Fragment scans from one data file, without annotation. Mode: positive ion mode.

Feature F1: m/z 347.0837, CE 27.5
57.0344, int 7
58.9959, int 8
61.0116, int 16
73.0114, int 100
75.0072, int 7
75.0271, int 17
84.0452, int 10
89.0062, int 7
101.0424, int 5
104.9832, int 38
106.9792, int 6
113.0425, int 5
129.0370, int 9
145.0141, int 8
163.0248, int 25
165.0404, int 12
170.0816, int 6
202.0536, int 5

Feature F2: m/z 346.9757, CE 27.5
69.0707, int 5
73.0115, int 4
79.0550, int 8
97.0653, int 4
99.0269, int 7
101.0426, int 5
104.9834, int 3
111.0265, int 4
112.0347, int 7
113.0424, int 100
114.0503, int 8
129.0373, int 5
130.0450, int 3
131.0528, int 4
145.0143, int 13

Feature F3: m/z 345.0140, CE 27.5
58.9959, int 7
61.0116, int 57
67.0549, int 5
69.0708, int 13
73.0114, int 5
79.0549, int 12
92.9834, int 39
97.0653, int 19
99.0268, int 8
101.0425, int 15
109.0655, int 7
112.0345, int 5
113.0424, int 100
129.0371, int 18
130.0448, int 5
142.9985, int 5
145.0139, int 4
156.9270, int 11

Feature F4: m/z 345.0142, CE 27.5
58.9959, int 14
69.0707, int 29
70.9958, int 14
73.0115, int 22
97.0655, int 8
99.0268, int 14
101.0424, int 17
111.0268, int 30
112.0346, int 21
113.0424, int 75
129.0370, int 22
130.0448, int 12
137.0090, int 12
139.0577, int 100
142.9985, int 12
145.0141, int 9
151.0753, int 10
183.0300, int 62

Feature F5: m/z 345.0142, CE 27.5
58.9959, int 12
69.0707, int 34
73.0115, int 19
97.0654, int 10
99.0269, int 18
101.0425, int 16
111.0268, int 26
112.0346, int 22
113.0424, int 100
129.0370, int 23
130.0446, int 11
137.0091, int 13
139.0577, int 26
142.9985, int 9
145.0142, int 19
183.0300, int 19
186.1124, int 11
345.0150, int 8

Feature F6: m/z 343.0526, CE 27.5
58.9959, int 22
61.0115, int 9
67.0551, int 9
69.0707, int 31
73.0115, int 19
79.0549, int 10
97.0654, int 16
99.0269, int 10
101.0425, int 22
104.9834, int 14
111.0268, int 31
112.0346, int 27
113.0424, int 100
115.0217, int 20
129.0371, int 31
130.0451, int 14
142.9985, int 29
161.0091, int 21

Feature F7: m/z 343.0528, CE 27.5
58.9959, int 17
61.0116, int 25
73.0115, int 100
79.0551, int 11
81.0706, int 10
97.0655, int 11
99.0270, int 10
101.0426, int 17
104.9833, int 57
111.0267, int 10
113.0424, int 55
116.9831, int 11
118.9991, int 10
120.9782, int 10
129.0374, int 21
145.0146, int 12
163.0247, int 19
177.0553, int 13

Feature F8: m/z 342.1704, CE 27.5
56.9657, int 52
70.0658, int 5
72.9605, int 4
86.0972, int 8
110.0715, int 5
140.0385, int 6
142.0545, int 6
158.0493, int 9
160.0647, int 16
170.0486, int 6
188.0598, int 12
189.0434, int 14
206.0701, int 22
207.0542, int 8
224.0807, int 25
301.1431, int 18
319.1542, int 100
337.1651, int 13

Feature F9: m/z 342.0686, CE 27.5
58.9959, int 40
62.0346, int 32
67.0552, int 42
69.0707, int 40
70.0659, int 71
85.0291, int 35
93.0706, int 33
104.9834, int 42
113.0421, int 100
113.0494, int 40
190.8400, int 42
195.8144, int 38

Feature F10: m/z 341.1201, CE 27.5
70.0660, int 10
71.0612, int 5
72.0451, int 4
72.0817, int 5
76.0223, int 27
84.0453, int 4
84.0816, int 13
86.0971, int 10
100.0221, int 4
110.0719, int 5
116.0710, int 4
118.0325, int 15
129.1025, int 6
130.0322, int 12
137.0596, int 5
147.0588, int 100
211.0572, int 27
259.1112, int 22

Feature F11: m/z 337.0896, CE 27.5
101.0089, int 5
113.0088, int 3
119.0198, int 6
127.0241, int 3
131.0191, int 9
133.0351, int 3
145.0347, int 14
155.0193, int 7
157.0350, int 8
171.0140, int 3
173.0299, int 9
189.0255, int 3
217.0194, int 20
229.0200, int 8
235.0304, int 6
247.0306, int 5
293.3349, int 3
337.0901, int 100

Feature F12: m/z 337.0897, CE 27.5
56.9657, int 25
101.0090, int 24
103.0245, int 13
119.0194, int 38
127.0243, int 15
131.0194, int 38
145.0347, int 67
155.0192, int 34
157.0347, int 39
171.0143, int 13
173.0299, int 58
175.0458, int 15
217.0195, int 100
226.9903, int 13
229.0196, int 37
235.0304, int 38
247.0298, int 21
337.0906, int 88

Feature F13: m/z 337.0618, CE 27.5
101.0088, int 18
103.0246, int 12
113.0091, int 10
119.0193, int 21
127.0241, int 16
131.0193, int 37
145.0348, int 59
155.0192, int 30
157.0347, int 32
171.0140, int 11
173.0298, int 45
174.9916, int 10
185.0300, int 8
189.0243, int 16
217.0197, int 100
229.0197, int 38
235.0307, int 28
247.0312, int 19

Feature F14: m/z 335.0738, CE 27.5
69.9224, int 10
69.9265, int 18
118.1526, int 6
335.0755, int 100

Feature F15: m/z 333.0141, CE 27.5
55.0550, int 5
60.0453, int 8
61.0116, int 19
73.0114, int 31
83.0863, int 7
98.9847, int 11
103.9753, int 11
104.9832, int 61
105.9908, int 9
110.9396, int 100
113.0423, int 10
116.9831, int 6
118.9988, int 13
136.9548, int 19
145.0142, int 7
168.9812, int 69
179.0023, int 12
314.2700, int 8

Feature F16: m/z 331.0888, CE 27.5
58.9958, int 7
61.0115, int 24
73.0115, int 39
74.0191, int 5
75.0271, int 14
83.0863, int 7
97.0654, int 7
98.9847, int 60
101.0423, int 9
104.9832, int 100
106.9789, int 13
110.9393, int 5
113.0423, int 18
147.0298, int 54
149.0255, int 6
165.0405, int 41
167.0360, int 5
176.9893, int 5

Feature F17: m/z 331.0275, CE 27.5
58.0660, int 6
58.9958, int 6
61.0115, int 11
70.0660, int 6
73.0114, int 16
76.0224, int 7
78.9678, int 10
98.9847, int 100
99.0267, int 11
104.9832, int 69
110.9395, int 21
116.0532, int 20
116.0708, int 10
118.9988, int 8
152.9862, int 11
176.9897, int 6
202.0533, int 14
219.0802, int 19

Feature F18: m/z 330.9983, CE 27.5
58.9959, int 12
61.0116, int 6
67.0551, int 8
69.0707, int 23
73.0114, int 13
78.9679, int 6
79.0550, int 11
97.0654, int 31
98.9847, int 10
99.0270, int 8
101.0425, int 27
104.9831, int 11
110.9396, int 68
111.0268, int 12
112.0344, int 8
113.0424, int 100
129.0371, int 55
130.0450, int 19

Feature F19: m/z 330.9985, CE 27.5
58.9959, int 8
69.0707, int 19
69.9246, int 6
73.0114, int 10
79.0551, int 8
97.0653, int 21
98.9847, int 20
101.0425, int 21
110.9395, int 38
111.0268, int 15
112.0342, int 9
113.0423, int 100
129.0371, int 37
130.0449, int 17
131.0525, int 6
144.0063, int 10
161.0090, int 6
240.9844, int 11

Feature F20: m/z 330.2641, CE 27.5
55.0552, int 5
57.0708, int 5
60.0453, int 5
67.0551, int 6
69.0708, int 5
81.0706, int 5
87.0449, int 5
95.0862, int 4
98.9848, int 100
109.1016, int 3
116.9952, int 4
173.1173, int 5
174.9923, int 5
176.9894, int 6
256.2620, int 4
294.2433, int 5
312.2539, int 6
330.2645, int 67

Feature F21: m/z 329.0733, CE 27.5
55.0552, int 7
58.9958, int 9
61.0116, int 27
73.0115, int 35
75.0270, int 10
83.0863, int 11
98.9847, int 100
101.0424, int 8
104.9833, int 94
113.0425, int 25
114.0502, int 6
115.0585, int 8
118.9989, int 14
145.0142, int 7
147.0299, int 45
165.0407, int 30
174.9928, int 8
179.0022, int 6

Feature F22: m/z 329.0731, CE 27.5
55.0552, int 3
58.9959, int 4
61.0115, int 11
73.0115, int 14
75.0271, int 4
83.0863, int 4
98.9847, int 100
104.9832, int 34
106.9790, int 4
112.0346, int 3
113.0424, int 16
115.0381, int 4
118.9987, int 5
147.0298, int 16
165.0404, int 9
174.9923, int 8
176.9891, int 4

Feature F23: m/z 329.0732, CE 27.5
55.0550, int 7
58.9960, int 8
61.0116, int 30
73.0115, int 41
74.0191, int 6
75.0272, int 11
83.0862, int 9
87.0268, int 6
98.9847, int 90
99.0268, int 6
101.0424, int 7
104.9832, int 100
113.0425, int 23
114.0501, int 6
115.0580, int 7
118.9986, int 13
147.0298, int 54
165.0407, int 32

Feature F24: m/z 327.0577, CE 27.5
55.0550, int 20
58.9958, int 13
61.0116, int 32
71.0412, int 12
73.0115, int 45
81.0707, int 11
83.0861, int 20
98.9847, int 100
99.0268, int 13
104.9833, int 91
113.0423, int 46
114.0498, int 29
115.0581, int 24
116.9829, int 13
118.9988, int 42
145.0146, int 21
147.0299, int 28
179.0020, int 17

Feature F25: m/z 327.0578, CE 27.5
58.9960, int 25
67.0551, int 9
69.0708, int 44
73.0115, int 22
96.0575, int 8
97.0655, int 17
98.9848, int 100
99.0270, int 12
101.0426, int 34
111.0267, int 18
112.0346, int 16
113.0424, int 33
129.0372, int 36
130.0451, int 14
133.0144, int 9
142.9987, int 13
161.0094, int 19
174.9923, int 11

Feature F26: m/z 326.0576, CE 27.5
97.0291, int 19
98.9759, int 17
113.0351, int 17
116.9864, int 13
119.0194, int 24
177.0097, int 17
219.0202, int 20
221.0179, int 10
223.0157, int 9
243.0200, int 9
256.9663, int 15
258.9644, int 7
260.0013, int 7
261.0308, int 100
262.0320, int 8
284.0013, int 17
302.0115, int 23
311.9603, int 11

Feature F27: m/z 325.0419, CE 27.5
58.9959, int 16
61.0116, int 19
67.0551, int 9
69.0707, int 15
73.0114, int 14
97.0654, int 11
99.0268, int 9
101.0425, int 18
104.9832, int 34
111.0266, int 20
112.0346, int 21
113.0423, int 100
129.0371, int 29
130.0449, int 9
142.9986, int 19
144.0063, int 7
161.0090, int 16
235.0281, int 22

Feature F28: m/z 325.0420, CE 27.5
58.9959, int 47
61.0115, int 53
67.0551, int 23
69.0707, int 52
73.0114, int 50
96.0574, int 18
97.0654, int 39
99.0268, int 18
101.0425, int 69
104.9832, int 97
111.0266, int 25
112.0344, int 15
113.0423, int 100
115.0218, int 12
129.0372, int 99
130.0448, int 27
131.0524, int 15
161.0090, int 61

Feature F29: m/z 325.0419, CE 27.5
58.9959, int 36
61.0116, int 35
67.0552, int 15
69.0707, int 37
73.0115, int 28
97.0655, int 24
99.0268, int 11
101.0425, int 50
104.9832, int 75
111.0266, int 18
112.0346, int 15
113.0424, int 100
115.0216, int 9
129.0371, int 70
130.0450, int 21
131.0529, int 15
142.9986, int 16
161.0092, int 18

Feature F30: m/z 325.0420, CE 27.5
58.9959, int 44
61.0115, int 45
67.0552, int 16
69.0707, int 41
73.0115, int 38
79.0550, int 12
97.0655, int 26
99.0268, int 16
101.0425, int 51
104.9833, int 84
111.0268, int 22
112.0346, int 18
113.0424, int 100
129.0371, int 77
130.0449, int 22
131.0527, int 14
142.9985, int 16
161.0094, int 18

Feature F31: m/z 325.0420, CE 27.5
58.9959, int 24
61.0115, int 26
67.0551, int 10
69.0707, int 26
73.0115, int 21
97.0654, int 19
99.0269, int 9
101.0425, int 30
104.9833, int 46
111.0268, int 16
112.0346, int 17
113.0424, int 100
129.0371, int 43
130.0450, int 14
131.0528, int 10
142.9986, int 15
161.0092, int 14
235.0281, int 11

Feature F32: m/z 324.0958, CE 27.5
56.9654, int 1
67.9881, int 1
84.0813, int 2
85.0289, int 2
91.0331, int 1
110.9271, int 1
145.0761, int 3
153.0581, int 2
178.0266, int 2
196.0376, int 2
264.0403, int 2
307.0695, int 4
324.0959, int 100

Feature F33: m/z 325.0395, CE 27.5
58.9959, int 12
61.0115, int 28
73.0115, int 16
85.0291, int 13
85.9803, int 23
99.0269, int 14
104.9832, int 87
111.9958, int 14
113.0423, int 14
114.0114, int 100
116.0533, int 25
116.0708, int 12
147.0298, int 28
158.9911, int 18
177.0015, int 23
202.0535, int 16
219.0801, int 26
325.0404, int 13

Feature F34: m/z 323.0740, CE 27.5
58.9314, int 6
94.9303, int 51
112.8961, int 15
192.8036, int 5
248.8967, int 70
253.3182, int 7
323.0739, int 100

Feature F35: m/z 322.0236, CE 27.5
69.9881, int 6
97.0110, int 7
136.0216, int 20
137.0295, int 28
138.0373, int 17
164.0166, int 47
165.0245, int 95
166.0323, int 42
169.0018, int 6
184.0430, int 4
192.0115, int 38
196.9970, int 6
210.0220, int 55
211.0298, int 8
212.0198, int 24
212.0382, int 21
240.0149, int 29
258.0256, int 100

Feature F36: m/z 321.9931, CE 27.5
56.9657, int 3
98.9759, int 12
116.9862, int 8
134.9965, int 3
177.0097, int 12
201.0091, int 6
219.0202, int 100
220.0214, int 3
236.9953, int 3
242.0364, int 5
256.9662, int 9
274.9417, int 5
298.9770, int 37
321.9928, int 4

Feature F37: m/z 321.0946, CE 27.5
79.7333, int 6
96.3581, int 6
98.2162, int 9
110.5814, int 5
141.0662, int 7
243.5987, int 5
300.4763, int 6
301.1169, int 5
321.0946, int 100

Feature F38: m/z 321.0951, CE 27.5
101.0089, int 42
115.0244, int 24
119.0193, int 91
131.0192, int 42
133.0348, int 35
143.0190, int 22
155.0191, int 31
159.0505, int 31
161.0298, int 34
171.0504, int 39
173.0299, int 31
187.0091, int 25
215.0037, int 30
221.0508, int 50
247.0301, int 54
261.0824, int 62
279.0926, int 100
321.0988, int 95

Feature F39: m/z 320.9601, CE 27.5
58.9958, int 3
60.0452, int 4
69.0707, int 9
78.9677, int 3
79.0549, int 7
97.0653, int 4
99.0270, int 7
101.0428, int 7
110.9396, int 6
111.0268, int 8
112.0347, int 8
113.0424, int 100
114.0502, int 4
129.0370, int 9
130.0451, int 6
131.0528, int 4
145.0144, int 11

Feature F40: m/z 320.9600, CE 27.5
58.9959, int 4
69.0707, int 7
78.9678, int 4
79.0550, int 8
97.0654, int 4
99.0268, int 6
101.0424, int 7
110.9394, int 6
111.0267, int 6
112.0344, int 8
113.0424, int 100
114.0504, int 5
129.0371, int 9
130.0449, int 5
131.0525, int 3
145.0142, int 12

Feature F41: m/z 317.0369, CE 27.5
57.0342, int 6
58.9957, int 4
61.0115, int 15
73.0115, int 100
75.0270, int 7
86.9904, int 5
101.0424, int 5
104.9833, int 34
129.0367, int 5
137.0092, int 11
145.0139, int 6
151.0389, int 5
153.0185, int 13
163.0248, int 29
227.1759, int 7
229.0497, int 5
285.0394, int 7
302.0421, int 18

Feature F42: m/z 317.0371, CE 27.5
57.0344, int 4
58.9959, int 10
61.0116, int 25
69.8854, int 7
73.0115, int 100
75.0271, int 33
76.0222, int 5
79.0549, int 5
89.0064, int 14
97.0653, int 5
101.0424, int 11
104.9833, int 48
113.0423, int 15
120.9779, int 6
129.0375, int 16
145.0143, int 6
163.0246, int 41
179.0487, int 5

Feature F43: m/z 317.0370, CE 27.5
57.0344, int 8
58.9957, int 5
61.0116, int 15
73.0115, int 100
75.0270, int 8
89.0061, int 5
101.0424, int 5
104.9833, int 34
129.0373, int 8
137.0094, int 8
145.0141, int 7
163.0248, int 30
302.0429, int 11

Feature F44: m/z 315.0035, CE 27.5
58.9959, int 11
60.0453, int 24
67.0551, int 8
69.0707, int 19
73.0114, int 10
79.0550, int 10
97.0654, int 12
99.0268, int 7
101.0425, int 15
104.9832, int 9
110.9395, int 7
111.0268, int 19
112.0345, int 13
113.0424, int 100
129.0371, int 21
130.0449, int 11
142.9986, int 9
144.0063, int 7

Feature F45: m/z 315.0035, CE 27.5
58.9959, int 11
60.0453, int 22
67.0550, int 7
69.0707, int 20
73.0114, int 11
79.0550, int 10
97.0654, int 11
99.0269, int 6
101.0425, int 16
104.9832, int 9
110.9396, int 6
111.0268, int 20
112.0346, int 14
113.0424, int 100
129.0371, int 20
130.0449, int 9
142.9987, int 9
144.0065, int 6

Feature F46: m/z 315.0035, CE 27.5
58.9959, int 9
60.0455, int 5
69.0708, int 13
72.0452, int 7
73.0115, int 12
79.0550, int 7
97.0653, int 9
99.0267, int 5
101.0426, int 15
104.9832, int 10
110.9396, int 7
111.0267, int 14
112.0346, int 11
113.0424, int 100
129.0372, int 19
130.0449, int 9
142.9985, int 7
144.0064, int 6

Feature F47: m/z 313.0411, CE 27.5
69.0343, int 3
73.0115, int 100
95.0133, int 4
96.9783, int 7
137.0091, int 17
171.0656, int 4
185.0268, int 8
295.0305, int 4
313.0411, int 8

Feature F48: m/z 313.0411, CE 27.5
73.0115, int 100
74.0193, int 4
78.9678, int 4
95.0134, int 5
96.9782, int 9
137.0091, int 20
141.0184, int 4
177.0390, int 3
185.0269, int 8
313.0414, int 8

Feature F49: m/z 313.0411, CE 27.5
73.0115, int 100
78.9678, int 5
95.0135, int 4
96.9782, int 14
101.0060, int 4
137.0091, int 14
141.0184, int 3
157.0320, int 5
185.0269, int 16
249.0248, int 3
313.0400, int 4

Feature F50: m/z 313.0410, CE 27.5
69.0343, int 3
73.0114, int 100
95.0132, int 4
96.9782, int 7
137.0090, int 16
141.0182, int 3
153.0548, int 3
171.0655, int 4
185.0269, int 7
313.0409, int 9

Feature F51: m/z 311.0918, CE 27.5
69.0708, int 5
70.0660, int 52
71.0612, int 7
72.0452, int 5
77.0064, int 7
81.0704, int 4
92.9834, int 10
104.9833, int 22
112.0761, int 20
114.0377, int 5
118.0325, int 16
133.0141, int 10
137.0598, int 4
144.0478, int 7
147.0588, int 34
221.0779, int 100
251.1201, int 7
265.1338, int 5

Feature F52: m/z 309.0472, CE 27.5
58.9959, int 9
61.0115, int 21
69.0708, int 20
73.0115, int 17
79.0549, int 13
81.0706, int 12
91.0218, int 9
104.9832, int 20
111.0270, int 10
112.0345, int 17
113.0424, int 100
115.0383, int 12
145.0142, int 11
196.9931, int 12
197.0128, int 19
202.9658, int 11
210.1493, int 12
218.9431, int 9

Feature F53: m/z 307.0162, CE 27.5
56.0504, int 3
61.0115, int 7
65.0064, int 3
70.0660, int 7
72.0816, int 5
73.0115, int 38
74.0609, int 7
84.0451, int 6
84.0815, int 10
86.0971, int 6
91.0219, int 100
104.9833, int 8
116.9832, int 17
118.9987, int 3
129.1024, int 5
161.0092, int 22
177.0546, int 4
179.0197, int 4

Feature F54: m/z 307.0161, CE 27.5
58.9958, int 4
61.0116, int 7
70.0659, int 7
72.0817, int 4
73.0115, int 34
84.0451, int 6
84.0816, int 5
86.0971, int 9
89.0063, int 4
91.0218, int 100
104.9832, int 9
116.9831, int 14
146.0600, int 3
161.0092, int 22
177.0546, int 4
179.0195, int 4

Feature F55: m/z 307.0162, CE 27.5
61.0115, int 5
73.0115, int 34
76.0223, int 3
84.0452, int 4
86.0970, int 4
89.0062, int 4
91.0219, int 100
104.9831, int 7
116.9831, int 16
161.0091, int 21

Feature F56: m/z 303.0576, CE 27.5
58.9959, int 5
61.0116, int 24
69.9743, int 4
73.0115, int 33
74.0194, int 4
75.0271, int 7
83.0861, int 5
87.0270, int 6
101.0425, int 8
104.9832, int 100
113.0424, int 5
137.0091, int 22
147.0298, int 60
165.0405, int 16

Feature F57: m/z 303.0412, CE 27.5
98.9760, int 8
116.9863, int 4
119.0193, int 5
177.0098, int 14
219.0203, int 21
243.0205, int 9
261.0308, int 100
262.0323, int 9
279.0054, int 3

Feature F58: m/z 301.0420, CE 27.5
55.0552, int 5
58.9958, int 4
61.0115, int 23
69.0706, int 5
73.0115, int 37
81.0708, int 5
83.0862, int 16
99.0263, int 3
101.0424, int 12
104.9833, int 100
113.0424, int 16
114.0502, int 7
118.9986, int 10
137.0091, int 27
145.0143, int 4
147.0298, int 62
163.0252, int 5
286.0504, int 4

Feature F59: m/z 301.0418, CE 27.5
58.9958, int 8
61.0116, int 23
67.0548, int 4
69.0706, int 6
73.0115, int 39
74.0192, int 3
79.0550, int 5
81.0706, int 5
83.0864, int 10
87.0270, int 6
101.0424, int 13
104.9832, int 100
113.0424, int 20
137.0092, int 27
147.0298, int 67
163.0248, int 10
237.0432, int 8
286.0472, int 21

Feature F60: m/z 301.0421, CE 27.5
58.9959, int 7
61.0116, int 21
69.0708, int 6
70.9956, int 3
73.0115, int 31
81.0708, int 4
83.0863, int 7
87.0272, int 5
101.0425, int 11
104.9833, int 100
111.0271, int 4
113.0423, int 20
116.9833, int 4
118.9988, int 6
137.0091, int 29
147.0298, int 75
286.0481, int 5

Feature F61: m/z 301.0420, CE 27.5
55.0551, int 4
58.9958, int 5
61.0116, int 23
73.0114, int 35
83.0861, int 9
87.0268, int 4
101.0424, int 7
104.9832, int 100
113.0425, int 15
114.0500, int 4
115.0580, int 3
118.9987, int 7
137.0092, int 26
147.0297, int 64
163.0244, int 3
179.0017, int 5

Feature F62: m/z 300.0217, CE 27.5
55.0551, int 23
58.0660, int 21
58.9958, int 14
61.0115, int 33
73.0114, int 36
83.0862, int 24
85.0112, int 9
96.9241, int 10
99.0268, int 17
104.9832, int 100
113.0424, int 41
115.0580, int 18
116.9828, int 15
118.9987, int 50
145.0139, int 12
145.0318, int 23
162.0585, int 30
286.0466, int 9

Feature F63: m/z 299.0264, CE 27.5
58.9959, int 34
67.0551, int 16
69.0707, int 73
73.0114, int 23
97.0654, int 34
99.0269, int 14
101.0425, int 58
111.0268, int 40
112.0346, int 41
113.0424, int 100
115.0215, int 12
129.0371, int 65
130.0450, int 33
131.0530, int 13
133.0144, int 11
142.9987, int 21
161.0091, int 18
209.0127, int 22

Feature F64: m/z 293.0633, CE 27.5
104.8730, int 2
143.0194, int 2
243.8539, int 2
293.0633, int 100

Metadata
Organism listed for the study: Allium macrostemon
Acquired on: Q Exactive
Project: Reference metabolome of Allium macrostemon, several tissues, redundant spectra removed
